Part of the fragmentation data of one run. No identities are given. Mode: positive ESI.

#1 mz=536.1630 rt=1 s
299.061,1000;281.050,697;149.045,572;415.035,474;344.976,216;359.028,170;167.055,138;221.084,111;223.063,102;341.017,97;239.094,64;326.965,61;147.065,50;225.042,37;503.107,34;355.069,29

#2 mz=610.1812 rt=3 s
355.069,1000;285.009,266;221.084,264;299.061,196;149.044,158;239.094,138;281.050,134;400.983,108;415.035,94;418.994,65;266.998,44;167.055,40;344.976,40;225.042,24

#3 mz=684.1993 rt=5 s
359.027,1000;355.069,605;341.016,600;429.087,363;221.083,314;225.042,304;149.044,287;239.094,205;285.009,200;299.060,149;281.050,126;400.984,98;418.994,63;167.055,61;223.063,53;475.002,46;295.101,30;415.037,28;266.997,28;207.031,27;489.052,21

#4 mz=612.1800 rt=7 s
357.066,1000;285.009,892;287.006,731;149.044,680;355.068,623;221.083,579;299.061,374;356.069,358;301.057,326;239.094,325;286.009,316;402.982,293;223.080,231;281.050,228;420.991,215;283.048,202;300.061,172;241.091,154;346.973,154;167.055,147;222.084,146;151.041,145;266.998,135;282.050,125;268.995,119;417.032,116;400.983,113;401.983,108;240.094,106;344.976,102;418.993,100;419.995,75;345.977,69;225.042,68;267.998,65;150.043,58

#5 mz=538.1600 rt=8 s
301.058,1000;478.864,984;419.851,980;299.061,877;149.044,862;417.033,847;283.047,707;281.050,562;322.914,493;300.061,382;346.972,290;282.051,281;304.903,245;151.041,228;360.838,226;167.055,187;361.024,182;453.856,158;416.036,131;150.043,130;223.065,118;221.084,118;343.014,115;479.867,113;415.034,110;436.853,108;344.976,104;359.027,92;239.093,90;435.845,90;263.900,88;345.976,85;225.059,82;420.853,80;394.843,76;328.962,71

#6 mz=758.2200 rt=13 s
299.061,1000;359.027,676;281.050,663;415.035,624;355.069,550;149.044,500;341.016,381;221.084,359;429.088,325;225.042,273;239.094,200;503.107,141;167.055,126;344.975,125;285.009,99;295.103,56;474.999,54;147.065,38;326.964,32;400.982,27;267.823,22;369.120,21;291.058,20

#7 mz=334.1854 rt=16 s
317.110,1000;316.064,918;113.104,412;289.248,353;271.232,343;169.086,304;299.237,275;99.080,218;157.080,185;109.079,175;141.077,159;257.199,149;139.169,144;110.983,138;131.162,126;167.141,123;276.087,118;181.217,116;229.169,111;189.143,109;171.117,106;241.229,101;285.190,94;185.118,89;173.128,85;306.169,84;253.137,83;199.155,82;277.173,80;256.263,77;121.036,77;266.977,75;204.204,72;155.009,67;125.083,64;259.241,57

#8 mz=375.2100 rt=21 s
357.315,1000;358.335,248;340.150,231;312.230,148;271.156,134;313.157,130;329.300,118;123.055,110;235.272,99;227.102,96;263.209,96;302.962,95;156.176,94;167.061,79;347.271,78;223.211,78;264.975,76;295.137,72;189.217,71;317.293,65;274.239,62;299.351,62;287.035,56;207.148,56;277.306,54;273.145,54;275.100,51;232.274,50;333.299,49;151.097,49;226.160,48;330.250,47;294.283,47;257.221,46;193.057,46;213.184,46

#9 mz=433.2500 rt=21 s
98.984,1000;210.949,260;208.952,234;320.916,39;212.945,36;322.917,24

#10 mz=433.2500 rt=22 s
320.904,1000;322.909,769;415.199,304;318.944,224;416.274,143;210.952,135;321.828,110;209.004,105;324.005,86;289.210,62;320.249,61;345.173,57;375.388,44;168.946,38;141.019,37;373.106,36;398.162,31;271.245,30;343.161,30;275.152,30;317.057,30;174.811,28;361.147,25;342.234,25;127.095,24;397.234,22;370.133,21;335.237,21;371.900,20

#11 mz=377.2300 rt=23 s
359.203,1000;360.110,488;317.111,271;342.274,238;331.315,161;332.936,141;265.131,124;341.335,94;299.235,88;291.360,87;113.092,74;285.062,73;349.110,72;165.087,69;301.140,67;302.320,65;314.217,63;318.044,62;281.124,62;261.046,60;296.232,59;319.128,58;346.738,54;289.246,52;277.223,49;201.258,48;233.101,47;153.102,47;186.164,46;255.226,43;156.104,40;303.167,38;122.882,38;261.769,34;272.231,33;167.124,33

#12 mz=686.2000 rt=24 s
359.027,1000;361.025,953;343.014,607;149.044,601;357.067,599;355.069,541;341.016,527;221.084,507;360.028,500;431.086,481;225.042,407;342.017,321;239.095,268;356.070,251;285.009,218;429.090,215;299.062,200;281.050,197;287.006,156;223.077,153;222.084,148;227.039,134;430.090,131;301.060,129;226.042,123;402.983,105;167.055,103;241.091,90;300.063,89;240.098,89;151.041,84;283.050,80;286.007,73;477.006,71;106.880,71;207.028,58

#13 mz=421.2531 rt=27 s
403.364,1000;404.344,268;376.316,268;361.235,239;377.399,125;358.268,123;261.237,119;412.808,91;375.381,86;363.296,82;364.726,80;155.024,79;347.266,77;331.249,72;277.187,69;329.070,68;334.276,67;345.207,62;295.306,61;301.291,60;371.275,59;331.986,59;359.164,58;323.132,58;404.953,57;309.200,57;379.169,54;291.161,53;178.992,53;304.981,48;205.108,45;221.259,43;321.197,42;349.313,41;187.105,37;381.931,37

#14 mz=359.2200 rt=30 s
341.140,1000;299.149,288;342.154,247;323.161,160;301.003,146;303.159,136;324.267,127;314.146,126;271.124,118;296.218,117;315.070,116;255.072,110;273.065,93;285.149,89;213.156,88;318.068,78;211.141,77;342.959,74;137.000,74;217.124,71;256.188,70;179.154,67;317.220,65;313.254,57;247.133,57;237.865,55;125.143,55;181.070,50;261.129,50;239.110,49;318.955,49;287.094,48;275.038,48;193.134,45;225.115,42;175.086,42

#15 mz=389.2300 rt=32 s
372.274,1000;371.119,872;329.203,387;345.335,205;346.129,177;344.262,154;331.169,148;354.282,138;353.239,135;279.219,126;167.057,124;326.310,110;347.172,106;227.188,98;389.226,97;310.126,85;309.287,82;325.187,79;355.266,79;330.311,75;183.096,74;301.151,72;312.347,71;335.205,69;239.147,68;277.154,68;200.072,64;246.147,61;299.209,59;305.341,59;255.321,58;341.240,57;149.094,56;298.288,55;181.832,53;262.928,49

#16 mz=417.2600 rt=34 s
399.244,1000;400.223,486;381.231,267;359.248,228;357.168,226;373.128,219;382.400,214;401.117,106;277.117,104;329.331,103;374.107,98;269.299,96;343.155,90;358.064,86;327.075,85;409.115,83;305.072,82;387.350,80;318.923,78;335.091,76;271.147,72;313.232,72;299.090,71;212.225,68;303.332,65;392.435,62;299.725,59;311.889,57;239.139,55;340.156,54;315.981,52;244.003,47;370.917,47;255.163,45;364.972,42;298.127,42

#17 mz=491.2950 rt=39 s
473.202,1000;474.280,646;431.045,447;433.219,369;343.216,304;446.958,290;455.323,273;432.196,246;403.290,231;361.346,204;483.088,173;412.160,170;393.451,167;401.168,159;448.230,152;335.217,124;446.278,123;351.293,122;465.194,121;379.307,119;428.343,118;365.264,98;429.132,98;363.374,96;387.360,94;169.178,90;375.787,82;453.016,80;427.256,80;330.923,79;301.250,79;391.282,78;475.390,76;229.278,76;407.065,74;463.022,73

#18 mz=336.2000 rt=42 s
319.197,1000;318.232,857;276.239,203;115.120,194;301.264,188;300.313,174;278.342,155;201.149,123;273.245,115;101.112,114;255.140,111;260.936,94;141.128,90;138.159,81;251.195,77;291.224,76;285.273,71;123.062,67;288.991,65;292.150,63;238.225,62;287.260,61;111.069,60;131.057,56;295.235,56;294.348,53;137.070,49;237.192,49;248.236,42;224.176,42;246.033,38;293.042,38;243.266,36;290.135,35;171.907,32;143.092,31

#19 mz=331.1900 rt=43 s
253.062,1000;313.208,823;314.241,809;271.034,475;287.089,337;255.075,308;269.094,240;295.120,238;285.331,230;249.155,217;177.018,216;243.101,192;155.031,121;183.204,118;175.095,117;211.271,100;163.201,97;233.268,95;289.832,77;275.197,68;215.190,65;136.919,64;289.133,54;188.993,53;154.088,49;197.250,48;280.951,47;125.019,47;257.120,46;139.077,44;270.031,43;225.199,42;239.197,40;99.053,35;165.012,34;199.227,34

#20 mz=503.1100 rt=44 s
281.029,1000;415.097,595;485.178,390;486.245,283;341.035,275;221.203,224;443.209,187;459.189,171;373.102,137;457.288,119;445.362,115;440.194,90;405.067,89;329.119,89;466.870,78;299.069,77;467.941,76;439.372,74;444.214,70;401.171,67;359.038,63;235.160,53;285.217,49;338.389,49;267.250,49;458.358,49;441.121,47;428.478,47;283.161,46;461.512,45;243.024,43;369.098,43;297.310,41;442.533,40;351.111,40;409.230,40

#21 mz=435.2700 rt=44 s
98.984,1000;210.950,170;208.952,75;212.947,64;233.769,40;163.962,39;100.989,38;108.061,38;95.085,36;358.721,35;109.130,33;375.973,32

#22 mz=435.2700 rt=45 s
322.863,1000;417.163,817;320.935,494;418.096,361;324.966,307;375.033,270;210.957,169;375.988,121;391.479,120;354.268,106;399.285,105;363.085,92;377.258,89;343.129,89;390.715,85;372.342,73;263.142,67;293.046,58;387.281,57;305.267,57;170.174,53;361.209,51;413.907,51;410.003,48;329.158,48;291.285,48;373.030,46;347.233,46;323.951,45;369.942,44;196.152,43;359.059,41;233.209,41;389.109,40;179.148,39;378.270,39

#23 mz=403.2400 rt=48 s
385.259,1000;386.248,809;329.270,407;343.213,336;359.105,293;345.177,186;357.348,152;197.165,133;344.205,119;313.130,119;255.196,118;261.159,109;358.297,88;362.065,84;355.135,83;271.222,81;342.312,79;209.181,75;367.247,68;273.173,62;287.226,56;331.039,55;269.275,52;328.246,48;137.125,48;165.017,46;283.238,45;300.994,45;213.113,45;340.344,43;341.165,43;353.693,42;185.161,42;388.190,41;308.286,39;315.385,39

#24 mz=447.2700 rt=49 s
431.153,1000;289.180,218;429.201,188;141.142,140;430.241,139;307.245,68;148.998,58;386.962,56;412.272,54;343.102,45;411.224,39;388.135,34;389.217,34;371.349,31;99.039,30;223.135,29;357.018,27;311.119,27;365.123,26;331.291,25;298.076,23;329.339,23;417.210,21

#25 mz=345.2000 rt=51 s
327.167,1000;328.086,443;300.935,301;271.171,264;282.133,203;227.085,178;303.172,177;283.278,139;299.139,137;256.002,130;197.193,129;285.151,111;160.999,94;310.104,90;287.150,88;217.211,88;137.060,74;270.183,72;236.229,65;257.163,64;247.155,62;123.066,59;267.130,58;193.086,57;145.139,54;195.141,53;245.029,53;231.120,51;286.354,51;289.268,51;200.086,51;183.782,50;210.094,49;241.020,46;189.215,45;268.956,43

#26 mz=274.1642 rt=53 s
257.095,1000;239.169,195;256.277,101;211.153,31;192.945,24;169.034,24;229.053,21

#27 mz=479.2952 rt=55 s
461.413,1000;462.309,510;443.260,224;421.364,176;444.354,165;416.175,138;473.240,134;460.712,130;233.232,102;361.151,98;151.145,96;418.794,93;417.057,91;403.288,80;321.266,79;179.051,78;359.345,70;457.834,70;389.326,70;405.077,69;452.844,66;381.133,65;307.215,64;317.350,64;302.830,63;448.257,62;375.110,60;387.695,57;269.158,57;191.199,54;435.353,53;137.097,52;291.271,49;437.083,48;349.340,47;393.369,45

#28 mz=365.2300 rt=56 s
347.181,1000;276.994,629;123.118,587;331.786,492;103.002,484;127.052,460;301.997,458;219.785,454;340.209,442;109.130,406

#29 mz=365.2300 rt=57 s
347.229,1000;305.063,285;307.156,144;348.211,138;319.157,128;329.260,114;323.941,113;223.199,98;123.033,83;247.143,83;322.151,81;321.143,74;295.086,73;263.233,64;301.197,64;235.162,62;209.123,59;248.042,50;289.211,47;330.277,46;302.038,45;267.250,44;233.260,44;191.120,44;273.141,43;285.104,42;308.033,38;269.121,38;277.082,37;349.029,36;265.105,34;221.096,33;179.204,33;278.142,32;249.000,32;231.139,31

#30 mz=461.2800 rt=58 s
443.131,1000;444.200,689;416.828,424;401.032,293;398.317,226;403.202,218;255.213,166;387.313,149;417.893,136;303.011,131;269.157,123;402.047,117;363.122,112;347.199,106;329.301,102;181.073,96;415.283,83;300.178,75;184.115,71;376.339,68;205.165,66;445.164,65;227.118,64;319.115,61;385.343,59;216.191,59;209.247,57;281.264,57;452.784,56;345.097,56;407.398,56;439.071,54;207.061,54;425.108,54;361.996,54;374.417,51

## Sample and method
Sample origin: Homo sapiens
Acquired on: LTQ Orbitrap Velos
Sample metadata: method: lipidomics LC-MS/MS, HSST3 column, positive mode; material: primary lung fibroblasts; time: 0 h; treatment: icMERS-CoV infection
Title: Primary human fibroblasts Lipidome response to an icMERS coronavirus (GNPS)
